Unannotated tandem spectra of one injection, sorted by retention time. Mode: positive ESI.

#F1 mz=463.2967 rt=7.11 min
155.010|0.070, 294.313|1.000, 295.315|0.085, 312.322|0.251, 392.288|0.052, 448.311|0.040, 463.298|0.158

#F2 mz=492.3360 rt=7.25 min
98.981|0.065, 112.122|0.030, 123.118|0.027, 155.008|0.070, 169.025|0.038, 175.864|0.029, 198.051|0.039, 320.326|1.000, 320.387|0.040, 321.222|0.042, 321.328|0.316, 337.201|0.068, 338.338|0.430, 339.339|0.135, 355.196|0.038, 355.311|0.065, 388.181|0.027, 418.302|0.092, 444.233|0.027, 474.322|0.083, 475.331|0.035, 492.333|0.138

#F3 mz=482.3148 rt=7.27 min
109.099|0.062, 119.084|0.153, 124.013|0.062, 140.067|0.058, 141.092|0.058, 154.139|0.062, 155.011|0.107, 165.163|0.069, 168.009|0.064, 173.016|0.058, 175.111|0.063, 225.287|0.076, 240.929|0.064, 251.190|0.062, 252.980|0.060, 297.142|0.061, 299.242|0.064, 310.306|0.355, 331.202|0.059, 340.291|0.071, 341.299|1.000, 342.304|0.249

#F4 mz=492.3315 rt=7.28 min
95.083|0.024, 104.105|0.023, 109.097|0.026, 111.110|0.026, 123.112|0.026, 124.012|0.028, 155.007|0.110, 173.020|0.021, 198.046|0.024, 209.205|0.021, 222.212|0.034, 320.322|1.000, 321.326|0.224, 322.329|0.054, 338.334|0.320, 339.204|0.021, 339.336|0.062, 418.296|0.082, 419.300|0.031, 474.318|0.083, 475.322|0.037, 492.333|0.102

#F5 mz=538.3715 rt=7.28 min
104.104|0.187, 124.996|0.074, 184.069|1.000, 185.072|0.074, 258.106|0.062, 259.105|0.022, 355.307|0.034, 356.319|0.020, 520.360|0.071, 538.370|0.225

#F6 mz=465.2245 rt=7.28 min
74.960|0.028, 133.064|0.025, 155.008|0.042, 156.007|0.025, 204.001|0.026, 233.085|0.025, 279.187|0.026, 294.307|0.226, 295.307|0.028, 295.359|0.029, 309.117|0.032, 312.319|0.066, 333.119|0.035, 339.217|0.026, 355.200|0.028, 363.922|0.028, 393.832|0.025, 409.165|0.196, 410.164|0.038, 463.292|0.068, 463.337|0.037, 465.224|1.000

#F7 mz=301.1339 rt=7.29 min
110.101|0.335, 115.962|0.352, 118.959|0.346, 127.107|0.714, 131.081|0.539, 132.085|0.341, 133.099|1.000, 145.097|0.544, 147.114|0.670, 149.130|0.335, 160.984|0.363, 171.113|0.357, 187.105|0.401, 188.922|0.390, 209.071|0.368, 210.975|0.445, 232.166|0.352, 235.244|0.346, 245.218|0.341, 253.259|0.401, 269.025|0.357, 286.209|0.428

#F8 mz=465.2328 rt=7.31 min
122.029|0.098, 127.040|0.080, 165.091|0.092, 169.026|0.151, 173.014|0.139, 192.958|0.087, 202.896|0.079, 228.135|0.085, 240.965|0.079, 280.968|0.100, 292.299|0.107, 294.314|0.630, 295.316|0.349, 296.292|0.086, 302.960|0.080, 309.123|0.103, 312.322|0.232, 347.235|0.083, 409.166|0.263, 463.208|0.092, 463.300|0.195, 465.231|1.000

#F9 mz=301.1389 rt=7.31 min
99.080|0.442, 109.097|0.401, 111.114|0.401, 111.133|0.415, 113.088|0.415, 117.066|0.476, 120.085|0.524, 122.100|0.401, 131.091|0.422, 133.099|1.000, 136.930|0.564, 145.102|0.449, 155.142|0.497, 159.143|0.517, 162.945|0.646, 165.129|0.463, 171.999|0.503, 179.011|0.449, 184.874|0.463, 212.967|0.422, 263.232|0.428, 270.856|0.415

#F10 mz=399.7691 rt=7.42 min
95.088|0.142, 97.969|0.136, 117.958|0.210, 118.919|0.199, 125.000|0.229, 125.024|0.138, 151.998|0.140, 163.015|0.347, 184.079|0.212, 193.093|0.148, 254.918|0.148, 255.129|0.142, 270.025|0.170, 283.265|0.201, 295.188|0.301, 313.204|0.396, 321.212|0.707, 322.216|0.170, 331.220|0.348, 337.209|0.169, 339.221|1.000, 358.929|0.142

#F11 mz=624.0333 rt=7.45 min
184.073|0.037, 331.953|0.049, 393.970|0.035, 413.977|0.028, 415.973|0.034, 455.987|0.031, 475.993|0.033, 477.990|0.078, 540.006|0.135, 558.017|0.052, 622.029|1.000, 624.033|0.033

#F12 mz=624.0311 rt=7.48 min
331.953|0.021, 393.971|0.043, 413.980|0.026, 415.972|0.031, 455.985|0.021, 475.993|0.032, 477.988|0.050, 540.005|0.137, 558.016|0.057, 622.029|1.000, 624.034|0.027

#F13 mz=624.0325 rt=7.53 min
289.943|0.023, 331.955|0.024, 393.971|0.032, 413.975|0.033, 415.973|0.035, 455.986|0.032, 475.992|0.036, 477.989|0.066, 540.005|0.143, 541.009|0.031, 558.013|0.063, 622.029|1.000, 624.032|0.034

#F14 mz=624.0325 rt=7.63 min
331.953|0.027, 393.971|0.045, 413.976|0.031, 415.972|0.020, 455.987|0.021, 475.994|0.035, 477.989|0.054, 540.006|0.146, 541.008|0.024, 558.014|0.055, 622.029|1.000, 624.033|0.022

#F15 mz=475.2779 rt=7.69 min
134.984|0.155, 170.025|0.079, 184.077|0.101, 193.195|0.082, 209.024|0.127, 210.026|0.088, 245.964|0.073, 246.938|0.078, 257.790|0.103, 285.289|0.079, 304.237|0.081, 314.012|0.073, 339.216|0.075, 339.295|0.082, 341.304|0.333, 342.311|0.179, 381.298|0.122, 389.307|0.073, 427.654|0.087, 457.227|0.074, 457.272|0.122, 475.279|1.000

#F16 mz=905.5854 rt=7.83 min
68.049|0.058, 104.107|0.070, 111.113|0.058, 112.999|0.261, 135.121|0.060, 169.026|1.000, 170.031|0.147, 183.164|0.059, 184.075|0.419, 187.035|0.093, 256.971|0.065, 283.024|0.080, 341.305|0.871, 342.310|0.516, 343.311|0.107, 435.286|0.392, 436.288|0.105, 534.128|0.060, 609.476|0.068, 619.766|0.069, 629.545|0.062, 641.851|0.059

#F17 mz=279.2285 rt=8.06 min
105.070|0.101, 109.104|0.080, 113.905|0.087, 119.080|0.091, 120.088|0.078, 121.038|0.091, 131.085|0.080, 134.107|0.085, 138.128|0.113, 149.021|1.000, 150.025|0.109, 154.940|0.084, 165.095|0.083, 168.012|0.084, 174.899|0.129, 175.933|0.095, 181.106|0.092, 192.874|0.081, 197.023|0.108, 207.073|0.096, 223.139|0.108, 229.942|0.078

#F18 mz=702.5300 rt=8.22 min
135.116|0.175, 149.131|0.126, 165.090|0.149, 168.071|0.130, 178.162|0.124, 184.071|0.705, 240.236|0.120, 242.020|0.126, 245.225|0.120, 291.187|0.128, 305.277|0.128, 313.267|0.398, 314.269|0.173, 335.260|0.137, 339.286|1.000, 339.357|0.137, 340.287|0.328, 364.252|0.297, 404.079|0.122, 561.509|0.242, 563.526|0.164, 564.532|0.145

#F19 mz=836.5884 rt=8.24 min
107.917|0.035, 154.075|0.038, 184.068|1.000, 185.071|0.118, 204.086|0.037, 207.992|0.118, 262.044|0.040, 341.297|0.034, 414.791|0.036, 441.693|0.037, 478.308|0.051, 480.321|0.059, 513.982|0.036, 535.738|0.035, 577.300|0.037, 577.496|0.164, 603.520|0.038, 651.512|0.039, 653.527|0.065, 715.606|0.036, 774.489|0.052, 836.596|0.125

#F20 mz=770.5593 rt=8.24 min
105.064|0.028, 107.081|0.046, 117.095|0.027, 124.998|0.036, 126.073|0.027, 163.143|0.044, 173.149|0.025, 184.068|1.000, 185.070|0.074, 271.235|0.042, 341.298|0.055, 342.292|0.026, 358.127|0.029, 519.231|0.033, 540.492|0.025, 552.359|0.027, 627.512|0.085, 628.513|0.037, 629.529|0.290, 630.534|0.147, 631.540|0.034, 725.381|0.025

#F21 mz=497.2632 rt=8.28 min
93.068|0.112, 104.104|0.101, 153.073|0.099, 168.032|0.106, 174.972|0.098, 184.065|0.185, 184.092|0.099, 186.021|0.117, 186.887|0.112, 208.918|0.101, 236.241|0.098, 236.847|0.104, 244.137|0.096, 255.112|0.099, 280.876|0.095, 353.729|0.093, 396.023|0.107, 407.192|0.123, 453.743|0.095, 465.221|0.114, 475.273|0.112, 497.262|1.000

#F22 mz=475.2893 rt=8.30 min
95.106|0.033, 136.050|0.034, 152.891|0.038, 186.105|0.034, 223.213|0.034, 251.043|0.583, 252.045|0.157, 267.053|0.044, 269.054|0.043, 277.198|0.034, 307.105|1.000, 308.108|0.138, 309.119|0.044, 325.119|0.053, 336.768|0.033, 339.195|0.033, 341.303|0.039, 363.167|0.578, 364.170|0.118, 408.419|0.036, 422.166|0.034, 432.141|0.033

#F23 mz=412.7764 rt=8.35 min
81.882|0.094, 104.105|0.112, 109.100|0.113, 110.975|0.096, 119.084|0.103, 121.098|0.099, 124.999|0.118, 163.019|0.177, 184.073|0.217, 189.007|0.161, 260.943|0.100, 301.147|0.099, 319.194|0.311, 319.220|0.094, 321.213|0.317, 322.213|0.115, 337.201|0.186, 338.206|0.163, 339.220|1.000, 348.933|0.099, 357.241|0.234, 404.317|0.102

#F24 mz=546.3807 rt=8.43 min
142.025|0.123, 155.007|0.312, 184.072|0.098, 189.168|0.068, 223.946|0.066, 250.255|0.066, 259.976|0.071, 269.213|0.075, 274.246|0.076, 276.264|0.152, 279.302|0.068, 292.996|0.068, 295.188|0.084, 358.161|0.097, 374.371|1.000, 375.374|0.218, 392.379|0.401, 393.389|0.161, 472.344|0.133, 506.351|0.105, 528.373|0.080, 546.377|0.235

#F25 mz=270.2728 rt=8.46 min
105.067|0.070, 107.087|0.097, 109.098|0.083, 115.102|0.077, 129.063|0.083, 133.991|0.074, 140.009|0.082, 171.109|0.069, 172.129|0.094, 173.022|0.070, 173.098|0.086, 177.130|0.081, 183.106|0.076, 187.933|0.069, 200.196|0.119, 201.178|0.072, 204.186|0.077, 212.933|0.072, 217.156|0.073, 224.898|0.087, 228.141|0.069, 270.272|1.000

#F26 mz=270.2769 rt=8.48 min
69.922|0.106, 118.969|0.104, 130.985|0.104, 132.968|0.106, 133.101|0.229, 157.097|0.220, 157.983|0.109, 158.885|0.117, 159.078|0.108, 163.989|0.113, 171.120|0.124, 172.836|0.108, 173.092|0.122, 185.096|0.122, 187.110|0.106, 188.120|0.170, 196.076|0.111, 198.130|0.140, 241.150|0.115, 258.191|0.113, 267.067|0.117, 270.276|1.000

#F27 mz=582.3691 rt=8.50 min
95.083|0.036, 106.048|0.065, 134.082|0.029, 138.135|0.031, 155.009|0.224, 156.012|0.038, 173.019|0.224, 245.049|0.030, 262.249|0.030, 305.316|0.036, 313.214|0.030, 323.376|0.028, 327.221|0.030, 346.176|0.032, 397.363|1.000, 397.749|0.039, 398.364|0.273, 398.661|0.031, 399.366|0.079, 410.356|0.169, 477.327|0.073, 577.517|0.037

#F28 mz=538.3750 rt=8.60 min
111.113|0.046, 133.081|0.046, 155.010|0.085, 173.016|0.099, 241.803|0.053, 245.065|0.048, 282.269|0.081, 321.205|0.062, 339.214|0.070, 340.220|0.046, 356.320|0.046, 366.367|0.114, 367.369|0.059, 385.313|0.046, 385.699|0.051, 395.342|0.046, 397.359|1.000, 398.366|0.233, 431.390|0.047, 478.319|0.098, 498.265|0.061, 507.348|0.047

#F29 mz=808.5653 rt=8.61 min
124.997|0.024, 146.979|0.330, 184.071|1.000, 185.073|0.031, 603.522|0.100, 604.523|0.040, 625.505|0.226, 626.507|0.124, 627.514|0.030, 749.492|0.206, 750.496|0.123, 751.500|0.033, 808.565|0.287

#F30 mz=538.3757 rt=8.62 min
98.982|0.086, 125.126|0.060, 125.869|0.056, 155.006|0.086, 173.015|0.141, 180.042|0.056, 216.066|0.106, 232.068|0.085, 255.115|0.056, 295.195|0.104, 321.200|0.060, 323.330|0.060, 341.342|0.064, 342.849|0.073, 363.375|0.071, 366.363|0.206, 367.372|0.078, 397.360|1.000, 398.363|0.485, 399.365|0.122, 480.253|0.082, 497.285|0.098

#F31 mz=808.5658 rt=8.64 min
135.116|0.022, 146.979|0.907, 147.983|0.031, 184.071|1.000, 185.074|0.041, 265.248|0.021, 465.227|0.022, 467.244|0.030, 603.522|0.216, 604.524|0.101, 605.532|0.030, 625.503|0.535, 626.506|0.248, 627.510|0.065, 749.495|0.386, 750.497|0.196, 751.500|0.060, 808.566|0.622

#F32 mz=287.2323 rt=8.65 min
105.068|1.000, 107.081|0.159, 117.068|0.506, 119.085|0.251, 121.099|0.257, 129.068|0.430, 130.074|0.171, 131.084|0.593, 132.085|0.194, 142.074|0.189, 143.084|0.164, 145.099|0.251, 147.116|0.311, 157.098|0.604, 158.099|0.202, 161.092|0.167, 171.112|0.472, 187.144|0.183, 203.142|0.241, 243.206|0.241, 269.220|0.355, 287.231|0.309

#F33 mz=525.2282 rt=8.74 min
98.980|0.029, 125.001|0.052, 149.098|0.031, 161.001|0.028, 166.064|0.028, 172.117|0.036, 183.069|0.029, 184.070|0.106, 199.107|0.029, 220.011|0.030, 229.032|0.029, 235.048|0.032, 321.207|0.053, 337.199|0.050, 341.299|0.052, 391.162|0.051, 392.161|0.066, 409.298|0.031, 476.216|0.034, 497.339|0.036, 523.432|0.039, 525.227|1.000

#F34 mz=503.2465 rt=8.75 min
119.084|0.178, 133.064|0.213, 135.076|0.153, 143.084|0.141, 147.079|0.099, 156.091|0.181, 171.114|0.377, 172.116|0.162, 175.013|0.457, 181.025|0.129, 193.023|0.106, 227.043|0.808, 228.046|0.135, 239.039|0.096, 257.052|0.328, 283.107|0.388, 313.115|1.000, 314.121|0.202, 339.164|0.114, 369.179|0.134, 447.185|0.277, 448.190|0.122

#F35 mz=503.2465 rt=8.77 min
119.083|0.300, 124.996|0.132, 129.069|0.172, 133.063|0.362, 145.100|0.138, 171.113|0.521, 172.118|0.174, 175.014|0.647, 207.073|0.136, 227.043|1.000, 231.078|0.213, 241.056|0.136, 257.053|0.628, 258.057|0.155, 268.708|0.134, 283.107|0.464, 284.106|0.215, 301.178|0.136, 313.114|0.860, 369.178|0.143, 447.190|0.526, 448.182|0.209

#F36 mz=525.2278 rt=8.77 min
104.106|0.115, 184.071|0.175, 187.006|0.075, 193.164|0.081, 225.001|0.066, 258.108|0.098, 262.144|0.070, 269.074|0.080, 314.165|0.066, 332.220|0.072, 333.928|0.067, 337.202|0.177, 338.210|0.076, 339.214|0.093, 341.298|0.115, 350.364|0.093, 376.890|0.070, 378.052|0.072, 391.147|0.125, 422.283|0.084, 506.352|0.102, 525.225|1.000

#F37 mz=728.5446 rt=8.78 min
95.084|0.152, 109.099|0.145, 119.084|0.104, 121.099|0.099, 155.010|0.135, 163.147|0.120, 184.069|0.326, 289.284|0.142, 305.281|0.123, 306.275|0.094, 307.292|0.175, 337.268|1.000, 338.269|0.252, 339.284|0.479, 340.287|0.180, 365.298|0.102, 366.303|0.102, 390.268|0.194, 392.291|0.143, 393.291|0.130, 587.520|0.149, 728.543|0.094

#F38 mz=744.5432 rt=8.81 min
125.000|0.051, 145.993|0.049, 155.176|0.071, 184.072|1.000, 185.074|0.064, 196.040|0.052, 263.231|0.074, 265.251|0.132, 267.262|0.079, 268.276|0.057, 306.272|0.084, 337.271|0.064, 339.279|0.050, 369.175|0.059, 429.175|0.049, 504.254|0.056, 603.524|0.651, 604.403|0.054, 604.530|0.471, 605.536|0.140, 606.551|0.062, 647.824|0.051

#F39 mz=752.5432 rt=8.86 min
116.058|0.114, 131.085|0.131, 133.101|0.133, 146.977|0.149, 157.096|0.184, 165.164|0.122, 175.144|0.152, 184.070|0.218, 185.072|0.183, 203.176|0.123, 270.228|0.161, 307.289|0.157, 330.278|0.141, 361.266|1.000, 362.276|0.299, 363.282|0.118, 389.295|0.165, 390.299|0.176, 392.287|0.188, 506.359|0.115, 551.501|0.127, 697.463|0.145

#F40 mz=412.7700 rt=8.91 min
98.983|0.135, 125.000|0.190, 162.947|0.162, 163.011|0.232, 176.043|0.147, 184.069|0.152, 215.958|0.131, 263.043|0.128, 269.093|0.122, 301.132|0.181, 319.188|0.945, 320.197|0.242, 321.204|0.206, 323.216|0.221, 335.201|0.143, 337.202|1.000, 338.203|0.122, 339.215|0.396, 340.217|0.358, 341.235|0.137, 357.222|0.240, 369.208|0.181

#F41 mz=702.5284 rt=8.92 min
98.104|0.144, 123.113|0.151, 136.119|0.246, 183.206|0.149, 184.070|0.843, 189.980|0.178, 247.236|0.195, 279.269|0.242, 282.272|0.183, 302.833|0.146, 312.255|0.200, 313.269|0.378, 314.275|0.219, 339.284|1.000, 340.289|0.503, 364.251|0.284, 369.208|0.244, 370.212|0.206, 375.220|0.227, 390.271|0.212, 398.230|0.146, 563.529|0.321

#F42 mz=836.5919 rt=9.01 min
111.117|0.035, 124.999|0.050, 184.069|1.000, 185.075|0.118, 201.175|0.033, 204.084|0.090, 207.994|0.059, 209.005|0.032, 504.325|0.032, 577.497|0.122, 578.538|0.047, 629.561|0.032, 650.494|0.051, 651.505|0.040, 652.522|0.051, 653.525|0.088, 654.539|0.059, 655.544|0.040, 774.492|0.039, 779.591|0.032, 833.550|0.042, 834.567|0.041

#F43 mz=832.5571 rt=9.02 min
105.062|0.050, 138.047|0.052, 146.977|0.105, 184.068|1.000, 185.071|0.112, 186.073|0.064, 189.122|0.047, 332.155|0.047, 441.483|0.050, 478.313|0.049, 502.315|0.062, 514.160|0.052, 577.499|0.060, 603.616|0.050, 627.516|0.052, 649.494|0.139, 650.499|0.085, 651.507|0.076, 773.488|0.114, 773.553|0.069, 830.554|0.049, 832.555|0.142

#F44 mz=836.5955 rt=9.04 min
69.937|0.040, 95.084|0.041, 146.978|0.112, 184.070|1.000, 185.074|0.152, 186.075|0.061, 204.085|0.045, 341.300|0.042, 342.298|0.059, 506.203|0.040, 578.502|0.044, 649.479|0.042, 650.502|0.042, 653.533|0.094, 654.529|0.049, 773.502|0.043, 774.503|0.050, 777.558|0.049, 808.564|0.050, 833.568|0.058, 834.578|0.069, 836.597|0.076

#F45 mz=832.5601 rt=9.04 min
78.995|0.047, 95.080|0.051, 146.978|0.148, 149.095|0.050, 184.070|1.000, 185.074|0.073, 207.995|0.084, 265.122|0.044, 283.990|0.049, 502.318|0.044, 504.331|0.063, 506.345|0.072, 548.299|0.049, 628.516|0.050, 649.500|0.120, 650.500|0.079, 651.505|0.084, 651.614|0.049, 702.572|0.048, 773.486|0.113, 774.490|0.092, 832.560|0.157

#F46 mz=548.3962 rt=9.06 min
98.983|0.058, 142.025|0.045, 155.007|0.155, 167.033|0.046, 173.026|0.041, 181.022|0.044, 184.072|0.115, 202.897|0.048, 295.185|0.059, 334.166|0.060, 375.109|0.041, 376.387|1.000, 377.393|0.312, 378.393|0.160, 394.397|0.387, 395.399|0.091, 474.365|0.081, 475.366|0.082, 504.332|0.062, 506.354|0.042, 530.382|0.108, 548.397|0.237

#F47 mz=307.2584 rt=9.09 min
91.053|0.276, 93.067|0.199, 95.085|0.954, 105.069|0.279, 107.084|0.378, 109.098|1.000, 110.104|0.182, 121.099|0.390, 122.104|0.194, 123.116|0.323, 131.082|0.553, 133.099|0.230, 135.114|0.469, 137.131|0.237, 145.101|0.397, 146.101|0.291, 149.128|0.216, 151.144|0.188, 159.113|0.282, 173.130|0.259, 179.176|0.226, 187.146|0.444

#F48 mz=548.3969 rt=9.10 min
97.102|0.026, 98.982|0.046, 142.024|0.025, 155.009|0.091, 184.072|0.029, 193.194|0.021, 196.204|0.026, 198.048|0.036, 199.050|0.021, 264.262|0.024, 376.387|1.000, 377.391|0.241, 378.393|0.051, 394.396|0.348, 395.400|0.110, 396.400|0.025, 474.361|0.064, 530.388|0.120, 531.390|0.031, 548.397|0.179

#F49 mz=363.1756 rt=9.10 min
130.998|0.323, 140.983|0.625, 150.980|0.389, 152.994|0.316, 153.992|0.343, 164.991|0.373, 165.017|0.430, 167.008|0.345, 167.036|0.398, 170.993|0.602, 172.989|0.490, 174.986|0.313, 176.990|0.311, 179.010|0.288, 181.050|0.341, 182.992|0.293, 184.982|0.554, 185.009|0.435, 189.004|1.000, 193.011|0.357, 211.023|0.293, 231.043|0.311

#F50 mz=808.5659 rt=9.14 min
124.997|0.036, 146.980|0.923, 147.985|0.028, 164.990|0.027, 184.071|1.000, 185.072|0.047, 465.229|0.033, 467.244|0.022, 603.521|0.265, 604.525|0.105, 605.532|0.030, 625.503|0.528, 626.505|0.252, 627.510|0.058, 749.493|0.415, 750.497|0.211, 751.500|0.075, 808.565|0.561

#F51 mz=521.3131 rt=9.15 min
93.069|0.038, 124.999|0.038, 139.021|0.038, 140.073|0.041, 169.102|0.050, 184.070|0.178, 247.205|0.050, 249.184|0.038, 279.179|0.041, 284.871|0.044, 349.071|0.045, 350.372|0.056, 359.664|0.038, 377.227|0.053, 403.315|0.048, 428.942|0.038, 436.264|0.038, 464.241|0.064, 470.765|0.042, 519.378|0.054, 519.426|0.038, 521.312|1.000

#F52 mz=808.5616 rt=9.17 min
124.997|0.028, 146.979|0.423, 184.070|1.000, 185.073|0.021, 465.224|0.034, 469.257|0.020, 603.517|0.110, 604.520|0.039, 625.500|0.228, 626.503|0.114, 627.514|0.037, 749.490|0.213, 750.493|0.110, 751.497|0.034, 808.562|0.273

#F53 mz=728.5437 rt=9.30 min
121.100|0.149, 123.111|0.072, 135.116|0.070, 147.109|0.079, 155.010|0.081, 167.139|0.081, 175.151|0.061, 184.072|0.233, 263.235|0.087, 294.315|0.114, 306.272|0.087, 307.294|0.142, 337.268|1.000, 338.270|0.211, 339.158|0.061, 339.285|0.313, 340.289|0.111, 390.261|0.130, 392.285|0.228, 392.373|0.065, 587.533|0.074, 588.526|0.081

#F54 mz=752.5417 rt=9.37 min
129.062|0.193, 133.097|0.154, 147.113|0.219, 163.138|0.114, 177.158|0.117, 184.071|1.000, 185.071|0.122, 187.138|0.140, 202.164|0.159, 203.173|0.247, 294.310|0.114, 307.289|0.139, 337.160|0.130, 361.264|0.656, 362.269|0.469, 387.292|0.122, 392.284|0.132, 551.485|0.152, 573.473|0.117, 611.526|0.146, 613.541|0.162, 614.549|0.134

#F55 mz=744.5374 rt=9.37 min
57.926|0.048, 123.111|0.064, 133.100|0.088, 149.130|0.071, 151.145|0.069, 175.150|0.050, 184.070|1.000, 185.072|0.073, 203.120|0.049, 211.034|0.052, 263.231|0.133, 301.142|0.051, 306.277|0.116, 341.301|0.052, 453.735|0.051, 502.309|0.059, 603.519|0.727, 603.616|0.048, 604.524|0.547, 605.529|0.096, 639.297|0.058, 735.471|0.050

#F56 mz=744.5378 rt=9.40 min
80.049|0.031, 95.099|0.040, 124.997|0.086, 135.114|0.047, 137.092|0.031, 139.082|0.034, 184.069|1.000, 185.071|0.088, 306.273|0.040, 308.290|0.043, 313.277|0.033, 337.281|0.054, 445.067|0.032, 501.113|0.032, 601.499|0.033, 603.517|0.446, 603.656|0.032, 604.523|0.236, 605.531|0.082, 606.535|0.049, 615.155|0.031, 744.543|0.037

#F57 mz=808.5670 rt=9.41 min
146.980|1.000, 147.984|0.024, 164.989|0.026, 184.071|0.544, 263.232|0.033, 465.229|0.044, 603.522|0.261, 604.526|0.101, 605.529|0.032, 625.504|0.602, 626.508|0.243, 627.511|0.073, 749.495|0.542, 750.497|0.225, 751.500|0.061, 808.567|0.760

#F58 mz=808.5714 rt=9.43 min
146.981|1.000, 147.985|0.037, 184.072|0.536, 185.075|0.025, 263.235|0.025, 465.232|0.045, 466.232|0.021, 603.526|0.264, 604.527|0.107, 605.531|0.027, 625.508|0.569, 626.510|0.250, 627.514|0.071, 749.498|0.470, 750.499|0.250, 751.505|0.057, 808.571|0.644

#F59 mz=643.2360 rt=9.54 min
141.089|0.042, 156.975|0.052, 160.803|0.043, 166.055|0.035, 213.912|0.111, 228.920|0.035, 236.941|0.056, 264.255|0.041, 273.886|0.036, 288.848|0.039, 332.896|0.040, 365.199|0.037, 375.131|0.064, 375.257|0.036, 389.168|0.035, 425.237|0.041, 447.259|0.036, 529.297|0.037, 604.483|0.036, 623.259|0.047, 624.303|0.036, 643.236|1.000

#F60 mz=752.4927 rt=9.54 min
133.090|0.159, 146.969|0.164, 159.101|0.150, 184.058|0.859, 185.061|0.224, 186.064|0.157, 203.161|0.241, 269.203|0.221, 307.275|0.176, 308.270|0.112, 361.242|1.000, 362.247|0.305, 363.255|0.285, 389.271|0.308, 391.283|0.120, 392.256|0.555, 506.310|0.113, 507.317|0.117, 587.495|0.129, 611.483|0.113, 613.501|0.355, 643.238|0.113

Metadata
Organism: Homo sapiens
Mass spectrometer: maXis
Preparation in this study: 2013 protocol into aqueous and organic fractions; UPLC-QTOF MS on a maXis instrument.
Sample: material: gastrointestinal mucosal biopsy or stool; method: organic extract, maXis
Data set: Human dataset
Keywords: Human, Gastrointestinal tract
